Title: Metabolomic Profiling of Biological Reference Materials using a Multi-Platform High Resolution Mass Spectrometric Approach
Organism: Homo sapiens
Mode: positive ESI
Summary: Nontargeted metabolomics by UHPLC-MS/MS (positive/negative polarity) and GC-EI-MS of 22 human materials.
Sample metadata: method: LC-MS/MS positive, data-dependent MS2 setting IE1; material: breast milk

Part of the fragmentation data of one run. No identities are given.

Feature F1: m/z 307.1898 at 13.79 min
121.065[0.06];163.075[0.06];173.096[0.06];191.107[0.07];233.154[0.07];243.175[0.10];
271.169[0.16];289.180[1.00];289.215[0.12];307.187[0.84]

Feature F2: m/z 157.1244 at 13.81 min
74.938[0.24];92.948[0.14];105.073[0.16];106.072[0.08];106.077[0.09];115.964[1.00];
133.975[0.45];134.107[0.08]

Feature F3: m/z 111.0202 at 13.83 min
55.055[0.03];70.065[0.04];78.999[0.03];87.004[0.07];88.004[0.70];97.010[1.00];
106.015[0.17];109.028[0.04]

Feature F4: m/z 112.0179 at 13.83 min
70.942[0.09];88.004[0.03];88.952[0.06];89.002[0.78];97.010[0.06];98.007[1.00];
107.012[0.14];110.025[0.05]

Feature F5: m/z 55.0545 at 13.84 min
51.023[0.03];53.003[0.16];53.014[0.02];53.039[0.37];55.055[1.00]

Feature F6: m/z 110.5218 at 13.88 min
72.937[0.05];77.999[0.04];87.004[1.00];88.004[0.73];90.948[0.04];96.009[0.26];
97.010[0.85];106.015[0.09]

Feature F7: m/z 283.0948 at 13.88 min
116.972[0.32];158.995[0.21];171.991[0.15];173.011[0.24];174.990[0.16];177.006[0.44];
189.005[0.18];191.021[0.19];201.042[0.17];260.079[1.00]

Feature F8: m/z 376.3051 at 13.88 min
52.039[0.15];61.020[0.15];64.007[0.15];106.067[0.20];184.074[1.00];184.117[0.20];
197.923[0.20];295.227[0.38];335.168[0.37]

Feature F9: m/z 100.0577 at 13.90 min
59.031[0.14];61.011[0.14];62.990[0.09];75.026[0.14];77.042[1.00];79.021[0.22];
81.000[0.10];93.037[0.41];95.016[0.06];100.058[0.21]

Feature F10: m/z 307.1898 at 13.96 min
92.081[0.06];119.086[0.06];151.923[0.04];249.148[0.05];261.186[0.06];271.168[0.12];
289.179[0.52];289.211[0.06];307.188[1.00]

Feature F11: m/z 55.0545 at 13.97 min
50.907[0.02];51.023[0.02];51.479[0.02];53.003[0.20];53.014[0.03];53.039[0.37];
55.055[1.00]

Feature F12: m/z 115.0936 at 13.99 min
59.031[0.08];62.990[0.15];74.096[0.39];75.026[0.08];77.042[1.00];79.021[0.06];
81.000[0.18];93.037[0.39];96.995[0.08];105.073[0.29]

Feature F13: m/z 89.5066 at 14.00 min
55.935[0.12];71.929[0.04];72.081[0.13];72.937[0.44];74.998[0.05];87.004[1.00]

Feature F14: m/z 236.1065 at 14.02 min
57.070[1.00];224.100[0.35];225.100[0.32]

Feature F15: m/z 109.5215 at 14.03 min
72.937[0.03];77.999[0.04];86.006[0.04];87.004[1.00];96.009[0.31]

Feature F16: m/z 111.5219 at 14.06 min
70.065[0.21];70.942[0.06];71.061[0.05];85.076[0.05];88.004[0.63];89.002[0.49];
97.010[1.00];98.007[0.72];106.015[0.13];107.013[0.11]

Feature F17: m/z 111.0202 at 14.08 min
57.935[0.04];70.065[0.04];87.004[0.07];88.004[0.63];96.009[0.03];97.010[1.00];
106.015[0.17]

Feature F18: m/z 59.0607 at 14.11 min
57.053[0.01];59.061[1.00]

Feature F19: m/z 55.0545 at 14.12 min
53.003[0.17];53.039[0.26];55.055[1.00]

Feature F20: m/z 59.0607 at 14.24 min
57.291[0.02];57.470[0.01];59.061[1.00]

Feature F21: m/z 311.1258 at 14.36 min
116.972[0.22];140.001[0.17];158.995[0.24];173.011[0.25];174.989[0.18];177.005[0.35];
189.006[0.21];229.073[0.19];283.105[0.18];288.110[1.00]

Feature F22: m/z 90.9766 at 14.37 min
57.935[0.82];59.024[0.35];65.039[0.81];88.004[1.00];89.002[0.45]

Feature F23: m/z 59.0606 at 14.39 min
52.472[0.03];56.363[0.03];57.242[0.03];59.061[1.00]

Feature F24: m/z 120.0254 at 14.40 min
58.930[0.26];79.029[0.42];93.045[1.00]

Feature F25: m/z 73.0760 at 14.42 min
50.261[0.05];53.039[0.09];55.055[1.00];56.050[0.48];56.058[0.09];56.485[0.05];
59.507[0.05];73.076[0.61]

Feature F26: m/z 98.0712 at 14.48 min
54.034[0.03];56.037[0.02];56.050[0.10];57.045[0.17];57.053[0.04];70.065[0.11];
71.061[0.06];81.045[0.12];81.070[0.03];98.071[1.00]

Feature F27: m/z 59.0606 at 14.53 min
56.918[0.01];59.061[1.00]

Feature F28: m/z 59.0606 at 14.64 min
59.049[0.18];59.061[1.00]

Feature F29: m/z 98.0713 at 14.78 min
56.037[0.04];56.050[0.10];57.045[0.18];57.053[0.03];70.065[0.11];71.061[0.07];
71.069[0.03];72.937[0.05];81.045[0.13];98.071[1.00]

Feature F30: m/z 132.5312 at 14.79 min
86.096[0.07];88.004[0.06];89.002[0.78];97.009[0.10];98.007[1.00];107.012[0.12];
110.025[0.09];112.018[0.05];117.960[0.21];118.968[0.07]

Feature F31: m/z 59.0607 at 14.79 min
59.049[0.25];59.061[1.00];59.069[0.26]

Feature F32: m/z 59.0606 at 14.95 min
55.646[0.02];55.844[0.03];59.061[1.00]

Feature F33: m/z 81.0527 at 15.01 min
54.034[1.00];79.054[0.04];81.053[0.56]

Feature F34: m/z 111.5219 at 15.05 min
70.065[0.07];71.061[0.03];88.004[0.84];89.002[0.71];97.010[1.00];98.007[0.71];
106.015[0.15];107.013[0.09];109.028[0.06]

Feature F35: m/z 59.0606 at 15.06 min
50.561[0.03];51.105[0.03];53.754[0.02];56.244[0.03];59.061[1.00]

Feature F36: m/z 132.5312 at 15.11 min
79.997[0.07];88.004[0.10];89.002[0.84];97.010[0.08];98.007[1.00];107.012[0.13];
110.025[0.07];117.959[0.18];118.968[0.06];119.031[0.06]

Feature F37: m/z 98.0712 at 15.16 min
56.037[0.03];56.050[0.12];57.045[0.12];57.053[0.04];70.065[0.13];71.060[0.06];
71.068[0.04];72.937[0.04];81.045[0.09];98.071[1.00]

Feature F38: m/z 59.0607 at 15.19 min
51.656[0.02];52.693[0.03];53.576[0.03];54.320[0.03];56.039[0.02];59.061[1.00]

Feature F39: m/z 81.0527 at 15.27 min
54.034[1.00];81.053[0.42]

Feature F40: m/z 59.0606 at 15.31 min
59.049[0.19];59.061[1.00];59.069[0.19]

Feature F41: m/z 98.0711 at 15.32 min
56.037[0.04];56.050[0.11];57.045[0.18];70.065[0.12];71.060[0.06];71.069[0.07];
72.937[0.03];81.045[0.15];81.053[0.03];98.071[1.00]

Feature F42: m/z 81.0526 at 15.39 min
54.034[0.85];79.054[0.03];81.053[1.00]

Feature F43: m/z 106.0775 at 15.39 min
52.971[0.06];54.079[0.05];64.927[0.21];91.054[1.00];106.078[0.14]

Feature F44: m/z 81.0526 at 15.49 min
54.034[1.00];79.054[0.03];81.053[0.76]

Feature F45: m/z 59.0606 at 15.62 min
55.770[0.02];57.172[0.02];59.061[1.00]

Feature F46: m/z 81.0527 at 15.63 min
54.034[1.00];79.054[0.04];81.053[0.61]

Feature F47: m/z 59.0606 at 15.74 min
53.981[0.03];59.061[1.00]

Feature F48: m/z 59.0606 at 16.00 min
55.666[0.03];56.245[0.03];59.061[1.00]

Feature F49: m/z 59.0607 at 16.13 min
50.433[0.03];59.061[1.00]

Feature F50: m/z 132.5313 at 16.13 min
86.096[0.04];88.004[0.08];89.002[0.83];97.010[0.09];98.007[1.00];107.013[0.12];
110.025[0.05];117.959[0.24];118.967[0.06];119.031[0.05]

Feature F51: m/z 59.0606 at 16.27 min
59.049[0.21];59.061[1.00];59.069[0.34]

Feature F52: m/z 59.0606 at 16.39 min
52.564[0.03];59.061[1.00]

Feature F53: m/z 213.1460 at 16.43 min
121.957[0.14];174.221[0.07];179.980[0.06];213.146[1.00]

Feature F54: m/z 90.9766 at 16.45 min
50.015[0.17];51.935[0.11];57.935[0.39];59.931[0.24];65.039[0.28];74.937[0.19];
88.004[1.00];89.002[0.41]

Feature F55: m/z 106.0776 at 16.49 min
64.927[0.15];79.029[0.03];91.054[1.00];106.078[0.16]

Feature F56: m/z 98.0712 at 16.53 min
51.944[0.03];54.034[0.05];56.037[0.06];56.050[0.09];57.045[0.14];70.065[0.15];
71.060[0.09];81.045[0.05];98.071[1.00]

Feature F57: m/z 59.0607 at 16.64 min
51.213[0.03];59.061[1.00]

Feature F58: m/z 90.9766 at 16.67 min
57.935[0.79];59.931[0.28];65.039[0.31];74.002[0.14];88.004[1.00];89.002[0.74]

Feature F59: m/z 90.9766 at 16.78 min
57.935[0.47];59.930[0.31];62.909[0.14];65.039[0.21];66.019[0.14];88.004[1.00];
89.002[0.46]

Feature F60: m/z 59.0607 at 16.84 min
51.585[0.02];59.061[1.00]
